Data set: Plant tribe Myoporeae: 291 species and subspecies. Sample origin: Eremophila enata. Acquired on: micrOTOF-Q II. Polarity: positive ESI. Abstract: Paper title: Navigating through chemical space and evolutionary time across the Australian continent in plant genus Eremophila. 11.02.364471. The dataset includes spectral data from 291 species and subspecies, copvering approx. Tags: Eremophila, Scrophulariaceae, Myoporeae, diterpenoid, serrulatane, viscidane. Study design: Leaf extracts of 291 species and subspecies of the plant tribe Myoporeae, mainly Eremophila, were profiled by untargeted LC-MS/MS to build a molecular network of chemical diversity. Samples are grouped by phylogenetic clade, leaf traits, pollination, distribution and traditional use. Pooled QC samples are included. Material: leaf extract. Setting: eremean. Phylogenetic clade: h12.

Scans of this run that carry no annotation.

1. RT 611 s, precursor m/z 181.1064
#m/e	Relative
69.0682	150
77.0367	199
79.0514	421
81.0700	158
91.0535	324
93.0694	714
95.0853	351
105.0681	360
107.0847	1000
121.0665	157
121.1007	244
135.1153	669
145.1020	141
163.1073	251

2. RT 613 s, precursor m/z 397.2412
#m/e	Relative
69.0660	208
81.0700	255
105.0690	231
107.0838	220
109.1029	323
123.1149	211
163.1430	215
165.1275	276
255.2092	251
273.2190	207
283.2001	330
301.2147	1000
302.2118	286
319.2247	627

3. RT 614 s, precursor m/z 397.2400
#m/e	Relative
81.0687	149
107.0824	197
109.1000	171
121.1013	170
133.0983	181
147.1173	185
163.1456	190
165.1253	253
255.2076	209
273.2194	177
283.2139	171
301.2166	1000
302.2184	237
319.2243	426

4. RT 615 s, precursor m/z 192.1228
#m/e	Relative
67.0511	43
72.0426	117
91.0531	529
92.0574	41
93.0672	28
95.0498	36
109.0633	77
119.0493	1000
120.0560	64

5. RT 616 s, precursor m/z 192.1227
#m/e	Relative
65.0446	32
67.0618	38
72.0427	151
91.0541	439
92.0571	35
109.0647	66
118.0653	26
119.0498	1000
120.0539	47

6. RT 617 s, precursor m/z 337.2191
#m/e	Relative
81.0674	192
95.0867	167
105.0695	240
107.0831	277
119.0838	203
131.0839	224
133.1000	1000
145.1011	370
159.1159	270
173.1306	250
185.1315	209
199.1495	220
301.2130	680
302.2219	146

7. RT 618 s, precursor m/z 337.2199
#m/e	Relative
81.0690	219
95.0833	226
105.0694	215
119.0827	216
131.0858	355
133.1000	1000
145.0996	679
159.1170	379
173.1308	203
185.1326	214
199.1476	270
283.2016	256
301.2148	921
302.2239	181

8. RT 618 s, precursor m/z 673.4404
#m/e	Relative
283.2025	109
284.2097	29
289.2183	74
290.2227	16
301.2142	957
302.2162	213
303.2228	50
303.2647	20
319.2253	1000
320.2319	209
321.2315	61
335.2217	16
337.2350	117
338.2389	31

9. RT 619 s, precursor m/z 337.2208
#m/e	Relative
95.0854	226
105.0693	221
131.0849	259
133.0999	1000
143.0851	173
145.0991	462
159.1156	323
161.1310	191
173.1285	222
185.1334	193
199.1483	270
283.2050	193
289.2151	165
301.2132	665

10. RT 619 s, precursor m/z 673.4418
#m/e	Relative
133.1013	48
255.2109	30
283.2060	69
284.2004	23
289.2133	97
301.2144	1000
302.2182	221
303.2238	37
319.2254	991
320.2278	196
321.2290	34
335.2205	27
337.2400	203
338.2374	29

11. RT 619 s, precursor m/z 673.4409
#m/e	Relative
133.1028	27
255.2165	23
273.2266	16
283.2051	90
289.2123	65
301.2154	963
302.2182	225
303.2267	26
319.2255	1000
320.2256	226
321.2311	44
335.2223	23
337.2394	129
338.2382	49

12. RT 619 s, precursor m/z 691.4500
#m/e	Relative
133.0985	29
283.2087	52
287.2314	37
289.2145	122
299.2050	32
301.2161	777
302.2192	210
317.2041	59
319.2237	1000
320.2314	219
321.2334	48
323.2595	47
337.2378	313
338.2444	76

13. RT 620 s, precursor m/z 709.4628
#m/e	Relative
179.1384	23
283.2008	64
289.2093	94
301.2157	722
302.2146	175
303.2114	38
317.2128	31
319.2252	1000
320.2284	286
321.2086	45
335.2166	43
336.2201	20
337.2354	456
338.2351	106

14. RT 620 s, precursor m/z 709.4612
#m/e	Relative
185.1704	30
283.2009	66
289.2125	79
301.2150	747
302.2176	228
317.2047	48
319.2260	1000
320.2329	218
321.2068	119
335.2173	50
337.2351	419
338.2433	143
355.2585	32
554.2451	32

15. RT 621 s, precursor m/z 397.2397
#m/e	Relative
81.0688	369
93.0695	338
95.0845	588
107.0846	376
109.1002	497
119.0841	312
121.0987	359
135.1153	336
147.1157	351
161.1306	337
255.2085	428
273.2196	311
301.2134	1000
319.2259	388

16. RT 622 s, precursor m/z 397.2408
#m/e	Relative
81.0687	513
95.0844	487
107.0849	445
109.1007	584
119.0842	363
121.1007	380
133.1002	416
147.1157	458
159.1153	360
161.1304	370
255.2088	529
273.2215	411
301.2165	1000
319.2261	508

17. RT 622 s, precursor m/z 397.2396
#m/e	Relative
81.0693	280
93.0697	347
95.0848	491
107.0848	368
109.0995	470
121.1004	363
123.1159	263
133.1001	318
147.1154	416
159.1145	269
255.2096	421
273.2202	354
301.2149	1000
319.2237	392

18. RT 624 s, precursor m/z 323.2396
#m/e	Relative
81.0682	636
93.0694	277
95.0861	329
105.0685	361
107.0853	332
131.0844	367
133.1003	1000
145.1006	422
159.1153	498
173.1311	294
185.1312	298
187.1465	380
199.1464	285
287.2362	642

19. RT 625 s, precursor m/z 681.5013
#m/e	Relative
99.0835	23
135.1479	27
189.1615	22
269.2229	68
275.2374	52
287.2344	1000
288.2391	216
289.2370	33
305.2459	841
306.2542	126
307.2449	30
323.2555	537
324.2574	135
341.2365	23

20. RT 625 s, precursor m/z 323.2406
#m/e	Relative
81.0680	958
91.0534	357
93.0700	276
95.0862	581
105.0685	360
133.1007	1000
143.0833	278
145.1002	527
159.1137	447
173.1304	394
185.1367	344
187.1440	302
199.1490	429
287.2352	501

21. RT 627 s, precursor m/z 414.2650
#m/e	Relative
107.0836	120
119.0849	117
161.1306	167
173.1257	134
255.2102	194
273.2154	119
283.2039	288
301.2134	1000
302.2222	209
319.2261	738
320.2314	228
361.2284	130
379.2451	172
397.2558	202

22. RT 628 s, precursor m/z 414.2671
#m/e	Relative
95.0855	230
107.0853	177
121.0993	151
149.0927	118
255.2067	117
273.2199	233
283.2011	393
301.2141	1000
302.2231	267
319.2231	813
320.2220	143
361.2357	134
379.2409	258
397.2538	242

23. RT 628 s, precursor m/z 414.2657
#m/e	Relative
95.0844	95
97.0983	105
121.1033	107
133.1016	132
159.1144	127
255.2127	217
265.1887	116
283.2066	265
301.2129	1000
302.2122	311
319.2268	949
320.2290	254
379.2434	146
397.2599	143

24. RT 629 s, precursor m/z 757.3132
#m/e	Relative
159.1151	22
323.2000	24
337.2188	24
361.0899	1000
361.2269	23
362.0945	175
363.1068	23
379.2457	29
397.2533	328
398.2505	101
398.3519	37
419.2352	28
586.6201	32
689.2832	25

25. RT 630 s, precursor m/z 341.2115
#m/e	Relative
81.0685	315
99.0789	151
105.0703	121
119.0837	129
121.0961	127
127.0775	173
135.1169	165
145.0988	103
161.1297	605
179.1420	1000
180.1449	219
259.1657	106
269.1908	150
287.1982	108

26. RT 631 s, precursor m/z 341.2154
#m/e	Relative
81.0698	208
105.0689	148
119.0823	150
121.0986	163
127.0725	186
133.1008	112
135.1161	183
145.0975	182
161.1314	367
179.1416	1000
180.1425	118
269.1891	87
277.2142	79
287.1989	105

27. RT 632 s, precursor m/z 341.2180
#m/e	Relative
81.0672	334
95.0856	128
99.0798	160
105.0695	183
119.0839	114
121.1028	116
127.0730	390
135.1160	253
145.1000	199
161.1313	727
179.1400	1000
245.1938	206
259.1736	133
287.2109	139

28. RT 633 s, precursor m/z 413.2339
#m/e	Relative
81.0670	154
121.0977	233
133.1018	148
135.1143	160
223.1463	173
255.2059	212
273.2226	173
301.2148	906
302.2148	168
319.2270	1000
337.2271	183
361.2406	193
379.2429	303
397.2557	174

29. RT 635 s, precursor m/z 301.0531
#m/e	Relative
95.0832	589
107.0850	418
119.0913	443
131.0886	595
133.0997	1000
145.0974	582
157.0980	399
159.1182	475
161.1290	639
171.1182	487
198.1332	418
229.1616	449
258.0397	418
286.0458	969

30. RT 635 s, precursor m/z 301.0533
#m/e	Relative
81.0688	437
105.0724	361
109.1016	355
119.0846	503
121.0961	267
131.0886	330
133.1000	1000
145.0991	236
159.1121	456
167.0419	211
214.1966	233
215.1520	229
258.0511	314
286.0649	321

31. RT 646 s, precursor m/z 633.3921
#m/e	Relative
119.0840	109
131.0869	78
133.0999	107
145.0971	94
199.1493	68
215.1477	61
253.1945	171
271.2038	1000
272.2105	240
289.2184	61
299.1970	339
300.2072	65
317.2106	853
318.2164	155

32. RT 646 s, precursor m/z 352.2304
#m/e	Relative
119.0857	229
131.0867	458
133.1007	242
143.0844	219
145.0991	330
173.1308	229
199.1458	259
253.1969	229
271.2039	1000
272.2133	207
287.1986	338
299.1978	837
300.2013	191
317.2050	414

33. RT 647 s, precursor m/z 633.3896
#m/e	Relative
119.0860	50
123.1137	39
131.0871	51
145.1000	66
215.1423	49
243.2087	57
253.1982	128
257.1880	60
271.2042	1000
272.2096	207
299.2007	265
300.2040	44
317.2092	689
318.2143	159

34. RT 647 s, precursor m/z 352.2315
#m/e	Relative
69.0676	237
109.0993	218
119.0850	332
131.0831	491
145.1010	360
147.1126	275
159.1129	227
197.1331	268
199.1464	225
215.1412	268
253.1952	310
271.2037	1000
299.2000	546
317.2126	356

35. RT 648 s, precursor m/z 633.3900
#m/e	Relative
119.0847	62
145.0987	73
147.1161	48
177.0940	42
215.1449	39
243.2086	63
253.1951	108
257.1860	45
271.2043	1000
272.2100	207
299.1993	215
300.2059	59
317.2087	877
318.2146	164

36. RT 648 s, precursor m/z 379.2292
#m/e	Relative
81.0687	459
93.0696	360
95.0866	601
107.0859	434
109.1002	542
123.1159	416
133.0995	546
135.1140	411
147.1159	502
173.1323	449
255.2083	531
273.2195	537
301.2166	994
319.2286	1000

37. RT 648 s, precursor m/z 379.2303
#m/e	Relative
81.0693	355
93.0690	372
95.0870	436
107.0847	500
109.1002	448
119.0834	373
123.1158	353
149.1303	422
159.1145	361
161.1320	404
255.2125	513
273.2209	485
301.2150	1000
319.2251	834

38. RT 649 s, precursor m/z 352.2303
#m/e	Relative
107.0843	157
119.0851	259
131.0846	311
135.1142	158
145.0995	358
197.1326	217
199.1474	270
215.1417	264
253.1975	262
271.2042	1000
272.2062	163
287.1989	292
299.2014	532
317.2133	425

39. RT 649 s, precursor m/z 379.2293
#m/e	Relative
81.0689	363
95.0848	495
107.0853	398
119.0849	342
121.1005	406
123.1156	383
133.0994	335
147.1155	432
149.1308	382
159.1148	321
255.2099	441
273.2202	446
301.2130	1000
319.2244	686

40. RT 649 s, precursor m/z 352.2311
#m/e	Relative
69.0684	214
107.0846	206
119.0845	327
131.0859	530
145.1009	266
187.1459	200
197.1310	192
199.1461	308
253.1948	391
271.2006	1000
272.2098	191
287.1968	252
299.1979	617
317.2084	300

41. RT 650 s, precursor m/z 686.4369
#m/e	Relative
271.2025	166
272.2034	42
299.1991	53
317.2095	1000
318.2138	193
319.2201	34
333.2008	18
334.2381	13
336.2253	10
352.2523	79
353.2553	15

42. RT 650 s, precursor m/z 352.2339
#m/e	Relative
69.0686	179
119.0845	223
131.0831	324
145.1006	439
147.1151	174
187.1430	221
197.1312	149
199.1480	146
243.2048	237
253.1932	225
271.2034	1000
272.2032	185
299.1996	287
317.2149	202

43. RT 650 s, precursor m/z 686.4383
#m/e	Relative
145.0980	15
271.2024	163
272.2018	36
299.2025	29
317.2108	1000
318.2132	234
318.3911	11
319.2147	30
333.1945	16
334.2355	38
335.2302	29
352.2444	95
353.2454	17

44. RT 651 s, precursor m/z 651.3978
#m/e	Relative
119.0833	63
131.0801	81
177.1237	63
243.1981	63
253.2149	66
271.2037	608
272.2063	117
273.2210	73
287.1959	87
299.2023	254
300.2042	65
317.2097	1000
318.2172	173
333.2008	112

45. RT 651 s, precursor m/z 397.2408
#m/e	Relative
81.0681	203
95.0851	267
109.0980	246
121.1012	228
133.0994	228
135.1160	214
159.1137	208
173.1314	200
185.1309	255
255.2064	355
273.2183	328
301.2122	1000
319.2249	795
320.2284	246

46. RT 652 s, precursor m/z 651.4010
#m/e	Relative
119.0929	86
133.0990	68
189.1191	67
199.1463	67
215.1365	81
253.1940	92
271.2056	975
272.2136	169
273.2180	67
299.1998	291
300.2002	105
317.2110	1000
318.2111	372
319.2133	66

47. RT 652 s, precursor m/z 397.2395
#m/e	Relative
81.0690	397
95.0844	533
105.0680	215
107.0851	304
109.1000	518
123.1166	252
133.1009	271
147.1147	310
255.2071	410
273.2201	382
301.2133	1000
302.2181	264
319.2260	660
320.2283	224

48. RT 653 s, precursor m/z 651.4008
#m/e	Relative
119.0821	80
131.0843	80
177.0977	97
217.1257	60
253.1919	68
255.2117	103
257.1837	108
271.2053	808
272.2104	201
289.2160	65
299.1960	270
301.2139	157
317.2073	1000
318.2113	237

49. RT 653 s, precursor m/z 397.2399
#m/e	Relative
81.0696	280
93.0684	270
95.0844	346
107.0851	283
109.1004	365
119.0852	221
121.1002	267
147.1153	332
199.1471	229
255.2097	334
273.2203	451
283.2040	252
301.2128	1000
319.2243	745

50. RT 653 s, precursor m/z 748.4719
#m/e	Relative
271.2029	14
274.2457	15
298.7336	14
317.2106	110
318.2030	22
319.2271	85
335.2307	18
352.2390	71
379.2496	197
380.2430	23
397.2552	1000
398.2586	292
399.2665	39
414.2905	30

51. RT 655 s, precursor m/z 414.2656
#m/e	Relative
93.0677	111
95.0842	156
107.0823	117
109.0995	146
135.1161	107
147.1131	166
231.1371	96
255.2083	146
273.2201	161
301.2135	745
302.2115	232
319.2243	1000
320.2257	181
379.2469	95

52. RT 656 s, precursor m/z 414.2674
#m/e	Relative
81.0687	104
95.0858	182
105.0711	127
109.0981	148
147.1156	120
159.1176	119
245.1525	126
255.2058	247
273.2144	185
283.2047	214
301.2113	651
302.2147	128
319.2237	1000
320.2291	245

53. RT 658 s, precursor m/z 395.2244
#m/e	Relative
81.0689	311
95.0850	459
107.0841	459
109.1003	378
133.0984	241
135.1150	254
145.0996	250
147.1173	246
199.1471	286
255.2110	434
273.2209	380
283.2061	284
301.2147	983
319.2260	1000

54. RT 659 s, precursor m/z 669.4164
#m/e	Relative
95.0828	46
145.0957	50
163.1519	45
177.0851	56
215.1434	67
253.1960	67
257.1897	72
271.2023	844
272.2056	142
299.1957	232
300.2033	83
317.2076	1000
318.2108	261
335.2169	95

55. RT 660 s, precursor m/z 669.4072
#m/e	Relative
131.0818	62
145.0988	52
253.1946	151
257.1835	51
271.2047	777
272.2037	188
275.1886	51
289.2064	63
299.2010	227
300.2039	70
301.2148	63
317.2095	1000
318.2095	229
319.2236	80

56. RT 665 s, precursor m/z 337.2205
#m/e	Relative
81.0691	709
83.0849	486
93.0693	375
95.0835	1000
107.0859	539
109.1026	677
119.0837	446
121.1008	431
123.1149	536
133.1020	312
135.1195	291
147.1154	436
159.1174	338
161.1324	335

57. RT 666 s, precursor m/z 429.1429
#m/e	Relative
69.0634	61
107.0853	77
165.0578	131
173.0562	147
179.0322	257
181.0825	1000
182.0884	90
203.0664	154
204.0729	61
231.0690	225
233.0767	96
301.2270	53
399.2446	53
400.1436	57

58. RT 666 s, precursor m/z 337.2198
#m/e	Relative
81.0693	745
83.0841	651
93.0690	637
95.0856	1000
97.1013	503
105.0691	440
107.0860	568
109.1006	932
119.0850	501
121.1000	615
123.1157	664
133.1008	520
147.1156	771
301.2191	428

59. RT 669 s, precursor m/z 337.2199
#m/e	Relative
81.0688	944
83.0845	791
93.0690	571
95.0858	991
107.0835	718
109.0995	1000
119.0842	491
121.1003	497
123.1168	606
133.0995	872
135.1151	536
147.1162	725
161.1308	393
301.2173	416

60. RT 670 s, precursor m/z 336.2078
#m/e	Relative
81.0692	1000
93.0681	599
95.0855	772
107.0850	608
109.1003	472
119.0852	507
121.0997	583
123.1133	358
133.1013	854
135.1147	557
145.1002	361
147.0791	606
147.1144	609
213.1614	388

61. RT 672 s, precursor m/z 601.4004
#m/e	Relative
109.1004	135
147.1154	157
159.1153	407
161.1322	1000
162.1337	147
193.1191	143
199.1471	177
245.1532	260
255.2123	681
256.2095	203
265.1921	192
283.2050	416
301.2160	945
302.2181	228

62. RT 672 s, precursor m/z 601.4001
#m/e	Relative
109.0997	157
119.0837	108
147.1168	140
159.1157	388
161.1315	936
191.1070	130
199.1456	111
245.1523	217
255.2114	761
256.2127	162
265.1959	205
283.2048	398
301.2151	1000
302.2154	219

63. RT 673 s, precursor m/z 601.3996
#m/e	Relative
109.1002	148
147.1174	111
159.1162	486
161.1304	960
162.1357	115
199.1480	161
245.1527	266
255.2086	677
256.2132	144
265.1922	175
283.2034	377
284.2069	112
301.2145	1000
302.2195	182

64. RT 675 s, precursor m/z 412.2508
#m/e	Relative
121.1036	119
151.1087	134
241.1491	120
271.2068	203
281.1855	123
289.2151	713
290.2185	196
299.2014	508
300.2059	191
301.2130	232
317.2083	1000
318.2184	290
349.2345	146
377.2256	305

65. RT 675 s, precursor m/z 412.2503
#m/e	Relative
109.1034	114
201.1310	143
213.1657	147
253.1807	87
271.2065	268
281.1931	118
289.2123	406
289.2612	103
290.2214	172
299.2019	400
301.2208	125
317.2100	1000
318.2139	197
377.2291	209

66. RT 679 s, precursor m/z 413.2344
#m/e	Relative
81.0688	374
93.0705	299
95.0843	475
107.0852	375
109.1015	414
121.1000	476
123.1157	286
133.1000	320
135.1127	272
255.2089	345
273.2208	400
301.2153	1000
317.2082	274
319.2252	616

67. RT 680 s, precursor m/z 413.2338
#m/e	Relative
81.0681	264
93.0684	290
95.0847	347
107.0840	271
109.1007	303
119.0842	282
123.1165	281
133.0992	242
147.1162	338
159.1146	280
255.2094	277
283.2046	237
301.2144	1000
319.2253	608

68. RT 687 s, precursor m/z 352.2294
#m/e	Relative
95.0868	214
107.0848	220
131.0854	352
133.1002	317
159.1131	218
161.1283	226
169.1188	261
187.1465	210
269.1834	233
287.2012	1000
288.2035	312
289.2173	333
299.2008	688
317.2061	467

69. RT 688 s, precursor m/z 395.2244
#m/e	Relative
107.0815	474
121.1027	303
131.0843	307
133.0998	533
159.1178	458
161.1326	391
171.1159	290
173.1314	388
253.1925	541
259.1674	278
271.2059	288
299.1979	1000
300.2024	282
317.2115	514

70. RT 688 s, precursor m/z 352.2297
#m/e	Relative
95.0890	222
131.0827	357
133.1004	320
147.1169	246
159.1167	264
187.1482	300
197.1301	249
271.2057	226
281.1904	203
287.1992	1000
288.1989	203
289.2129	403
299.1985	558
317.2106	294

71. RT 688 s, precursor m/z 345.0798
#m/e	Relative
83.0501	369
137.0621	156
269.0401	114
270.0506	162
284.0670	248
287.0600	489
295.0648	171
311.0590	250
312.0645	1000
313.0681	131
315.0418	397
329.0616	675
330.0731	860
331.0765	272

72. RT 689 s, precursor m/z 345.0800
#m/e	Relative
121.0613	107
267.1009	94
282.0625	106
284.0925	104
287.0539	189
295.0479	89
295.0987	96
311.0512	96
312.0634	612
313.0654	161
315.0509	198
329.0642	322
330.0711	1000
331.0776	223

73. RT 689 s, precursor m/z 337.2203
#m/e	Relative
81.0678	710
83.0842	682
95.0860	1000
107.0847	585
109.0997	647
119.0841	424
121.1000	441
123.1145	455
133.0997	561
145.1004	457
147.1147	590
159.1143	432
161.1287	412
301.2164	541

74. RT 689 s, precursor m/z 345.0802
#m/e	Relative
83.0577	59
183.0180	62
227.1058	63
284.0606	73
287.0516	207
295.0663	134
311.0602	143
312.0641	278
313.0628	128
315.0530	223
329.0668	195
330.0730	1000
331.0763	185
332.0802	95

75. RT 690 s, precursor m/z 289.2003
#m/e	Relative
81.0679	177
93.0679	160
95.0848	195
105.0695	164
107.0869	152
109.0997	201
119.0840	103
145.1014	108
147.1138	117
159.1146	1000
160.1289	112
173.1307	219
185.1283	120
215.1780	105

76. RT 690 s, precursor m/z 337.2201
#m/e	Relative
81.0695	1000
83.0856	673
93.0693	554
95.0845	958
107.0843	961
109.0997	823
119.0845	530
121.1002	565
123.1168	575
133.0994	747
147.1146	831
149.1300	513
161.1298	545
301.2143	530

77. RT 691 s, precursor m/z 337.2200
#m/e	Relative
81.0688	904
83.0849	700
93.0690	507
95.0849	1000
105.0686	448
107.0840	689
109.1004	798
119.0847	451
121.1007	459
123.1165	604
133.1002	614
147.1154	762
161.1311	420
301.2142	461

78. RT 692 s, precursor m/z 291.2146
#m/e	Relative
67.0525	290
81.0682	977
93.0707	543
95.0845	991
105.0683	301
107.0847	958
109.1002	484
121.0980	614
133.1008	315
135.1162	650
149.1300	673
159.1154	1000
163.1438	299
255.2093	420

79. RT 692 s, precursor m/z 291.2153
#m/e	Relative
81.0693	1000
93.0690	734
95.0849	835
105.0693	301
107.0843	854
109.1001	743
121.1002	882
135.1162	777
147.1158	348
149.1316	720
159.1170	900
161.1303	306
163.1463	299
255.2077	296

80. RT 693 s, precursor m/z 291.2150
#m/e	Relative
79.0522	354
81.0686	920
93.0692	599
95.0844	883
107.0852	845
109.1000	611
119.0852	240
121.1002	1000
133.0988	288
135.1157	620
147.1140	288
149.1306	614
159.1149	663
163.1468	343

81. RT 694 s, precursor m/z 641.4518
#m/e	Relative
133.1005	280
134.1056	33
147.1151	25
195.1387	25
273.2186	229
274.2249	56
285.2180	37
291.2296	693
292.2315	130
303.2301	1000
304.2328	206
305.2434	22
321.2437	119
322.2426	22

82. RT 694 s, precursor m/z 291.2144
#m/e	Relative
81.0690	817
93.0696	708
95.0849	1000
105.0684	331
107.0849	859
109.1002	674
119.0846	377
121.1004	792
135.1156	618
149.1314	612
159.1138	649
161.1320	255
163.1485	227
255.2085	275

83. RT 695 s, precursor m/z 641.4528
#m/e	Relative
133.1000	258
134.1012	41
163.1498	28
195.1352	34
273.2212	237
274.2209	47
285.2262	28
291.2300	839
292.2337	176
303.2303	1000
304.2338	253
305.2372	22
321.2394	126
322.2667	30

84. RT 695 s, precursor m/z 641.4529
#m/e	Relative
133.1005	302
134.1009	43
163.1460	35
255.2083	28
257.1866	26
273.2195	244
274.2285	53
285.2202	34
291.2310	785
292.2330	154
303.2304	1000
304.2315	180
321.2427	102
322.2419	46

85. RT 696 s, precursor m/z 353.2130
#m/e	Relative
81.0684	302
93.0713	323
95.0847	358
107.0833	563
109.1026	440
111.0792	812
121.1029	291
133.1016	444
145.0996	325
161.1321	325
163.1472	1000
255.2087	365
301.2135	643
319.2271	414

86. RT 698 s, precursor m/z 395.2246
#m/e	Relative
93.0690	662
95.0867	573
107.0855	857
109.1010	544
119.0842	642
121.0996	715
123.1170	977
133.0995	568
147.1142	540
175.1455	522
271.2067	522
299.1997	969
301.2138	834
317.2085	1000

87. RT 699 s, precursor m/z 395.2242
#m/e	Relative
81.0681	589
93.0682	455
95.0839	550
107.0850	773
109.1006	499
121.1001	580
123.1155	695
147.1131	653
149.1304	466
271.2059	503
299.1996	749
301.2148	532
317.2098	1000
335.2146	479

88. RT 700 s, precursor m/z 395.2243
#m/e	Relative
81.0688	440
95.0850	548
107.0859	542
119.0836	363
121.0998	479
123.1165	679
135.1164	369
147.1158	424
149.1309	438
159.1149	343
299.1960	601
301.2140	339
317.2104	1000
335.2217	427

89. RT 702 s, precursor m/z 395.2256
#m/e	Relative
81.0686	425
95.0867	632
107.0846	760
109.1012	417
121.1014	426
123.1163	591
133.0998	496
135.1145	419
147.1148	494
271.2035	616
299.1998	642
301.2132	558
317.2130	1000
335.2205	453

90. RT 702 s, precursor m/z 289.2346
#m/e	Relative
81.0688	176
93.0679	140
95.0849	206
105.0699	230
107.0829	223
119.0847	291
121.1000	144
133.1003	1000
135.1144	165
145.0999	154
147.1131	191
159.1163	509
173.1313	544
215.1912	140

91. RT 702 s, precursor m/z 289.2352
#m/e	Relative
81.0683	152
91.0529	166
95.0849	246
105.0691	177
107.0829	234
109.1008	95
119.0854	161
121.0976	96
133.1007	1000
143.0831	99
145.1006	135
147.1116	116
159.1134	678
173.1324	459
